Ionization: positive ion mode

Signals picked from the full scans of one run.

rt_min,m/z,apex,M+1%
11.42,955.479,1.2e1,-
11.43,229.040,2.1e1,-
11.43,302.968,1.2e1,-
11.43,431.165,1.2e1,-
11.44,982.455,3.5e1,-
11.44,530.226,2.5e1,-
11.44,506.222,2.3e1,-
11.44,532.169,1.1e1,-
11.45,480.267,6.4e1,-
11.45,563.146,3.0e1,-
11.45,110.022,3.0e1,-
11.46,527.198,7.3e1,-
11.46,482.300,3.3e1,-
11.46,560.135,2.9e1,-
11.46,531.211,2.1e1,-
11.46,143.958,1.9e1,-
11.46,998.503,1.2e1,-
11.47,452.211,5.7e1,-
11.47,1026.468,1.8e1,94
11.47,488.210,7.1e1,-
11.47,505.218,4.7e1,-
11.47,338.248,1.2e1,-
11.48,529.216,7.2e1,-
11.48,288.618,2.3e1,-
11.50,1011.417,2.5e1,-
11.50,128.956,1.9e1,-
11.51,576.206,1.6e1,-
11.52,558.129,3.1e1,-
11.52,501.248,2.4e1,-
11.52,112.521,1.8e1,-
11.52,581.250,1.2e1,-
11.53,565.163,1.6e1,-
11.53,540.717,1.4e1,-
11.53,505.213,5.0e1,-
11.53,141.957,2.8e1,-
11.54,546.313,7.0e1,-
11.54,471.201,6.2e1,-
11.54,992.510,2.9e1,-
11.54,573.201,1.3e1,-
11.55,261.213,7.4e1,-
11.55,539.242,5.7e1,-
11.55,568.180,3.8e1,-
11.55,539.715,1.7e1,-
11.55,1009.433,1.1e1,-
11.56,453.210,1.7e1,-
11.57,571.185,2.4e1,-
11.57,130.969,2.0e1,-
11.57,140.993,1.7e1,-
11.57,165.986,1.1e1,-
11.58,412.182,2.8e1,-
11.58,139.987,3.1e1,-
11.58,158.001,1.8e1,-
11.58,288.613,1.6e1,-
11.58,130.005,1.2e1,-
11.59,529.214,5.2e1,-
11.60,309.197,2.7e1,-
11.60,596.265,1.5e1,-
11.60,515.274,1.5e1,-
11.61,677.308,1.6e1,-
11.61,650.173,1.4e1,-
11.62,619.225,5.0e1,-
11.63,635.147,2.9e1,-
11.63,113.965,2.4e1,-
11.64,158.960,5.7e1,-
11.64,560.328,2.7e1,-
11.64,580.246,3.9e1,-
11.64,633.157,1.9e1,-
11.64,617.193,1.1e1,-
11.65,184.978,2.9e1,-
11.65,128.951,2.1e1,-
11.65,366.345,1.3e1,-
11.67,115.970,2.1e1,-
11.67,262.219,2.0e1,-
11.69,338.261,3.4e1,-
11.69,110.021,3.4e1,-
11.69,111.522,2.9e1,-
11.71,143.963,3.0e1,-
11.73,579.248,6.1e1,-
11.74,113.969,4.0e1,-
11.75,619.231,4.3e1,-
11.76,598.256,2.9e1,-
11.76,454.260,2.8e1,-
11.76,478.263,2.2e1,-
11.76,130.971,1.5e1,-
11.76,169.975,1.1e1,-
11.78,140.990,2.8e1,-
11.78,101.075,1.6e1,-
11.78,165.980,1.2e1,-
11.79,366.351,1.7e1,-
11.80,523.248,3.3e1,-
11.81,523.240,3.6e1,-
11.81,335.131,1.2e1,-
11.83,139.990,4.3e1,-
11.83,143.960,3.1e1,-
11.85,489.106,2.0e1,-
11.86,112.523,1.5e1,-
11.86,486.123,1.2e1,-
11.87,141.958,3.0e1,-
11.88,520.286,1.4e1,-
11.89,141.000,1.6e1,-
